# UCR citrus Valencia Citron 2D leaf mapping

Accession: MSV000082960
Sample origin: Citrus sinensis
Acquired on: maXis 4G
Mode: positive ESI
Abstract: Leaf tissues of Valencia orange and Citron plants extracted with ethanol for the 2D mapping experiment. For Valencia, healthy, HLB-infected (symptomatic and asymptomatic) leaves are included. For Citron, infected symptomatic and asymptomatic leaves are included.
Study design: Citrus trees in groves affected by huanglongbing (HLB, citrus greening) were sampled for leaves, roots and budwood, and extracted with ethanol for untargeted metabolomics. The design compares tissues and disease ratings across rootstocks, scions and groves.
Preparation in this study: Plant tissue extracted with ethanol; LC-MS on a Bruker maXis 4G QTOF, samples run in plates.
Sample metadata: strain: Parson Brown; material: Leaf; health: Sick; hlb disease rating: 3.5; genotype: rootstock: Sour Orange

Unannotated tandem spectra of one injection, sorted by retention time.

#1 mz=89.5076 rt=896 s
87.0046 100
77.9995 5
86.0075 4

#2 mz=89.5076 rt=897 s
87.0039 100
86.0053 33
76.9301 7
86.0357 7
82.9965 6
74.9390 6

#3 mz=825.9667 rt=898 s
825.9629 100
695.9230 12
581.9435 12
693.9570 10
355.9156 9
749.2516 8
327.9758 8
732.5603 7
233.9809 7
750.3118 7
772.1094 7
265.9028 7
337.8925 7
637.9561 6

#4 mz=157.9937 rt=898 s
114.9709 100
128.9500 79
153.9539 71
90.9480 67
131.9717 64
113.9629 56
146.9608 55
135.9440 55
97.9699 46
106.9909 45
133.9495 33
125.0031 31
141.9523 25
88.9675 24

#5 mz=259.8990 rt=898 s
229.0491 100
201.0525 66
243.0654 51
227.0686 42
235.9491 39
128.0591 36
159.0476 35
228.0571 35
131.0834 34
255.9330 34
234.9523 32
187.0376 29
91.0525 28
189.0485 28

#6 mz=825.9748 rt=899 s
825.9709 100
261.9128 31
581.9359 24
337.9049 21
822.0148 19
731.9642 18
469.9214 16
750.8338 14
245.8871 13
449.9103 13
710.2687 13
265.9008 13
523.9760 13
565.2099 13

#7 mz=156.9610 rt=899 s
128.9509 100
125.0043 44
113.9668 36
135.9458 36
90.9493 33
114.9752 23
125.9608 23
109.1156 19
146.9611 19
106.9919 19
153.9574 19
124.9691 18
97.9733 15
101.9513 13

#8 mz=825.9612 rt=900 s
825.9680 100
263.9009 24
693.9387 19
245.8889 14
732.2094 14
246.9045 13
695.9495 13
803.7751 13
624.9661 13
716.5281 13
743.3939 13
339.8910 12
790.0485 12
714.0181 12
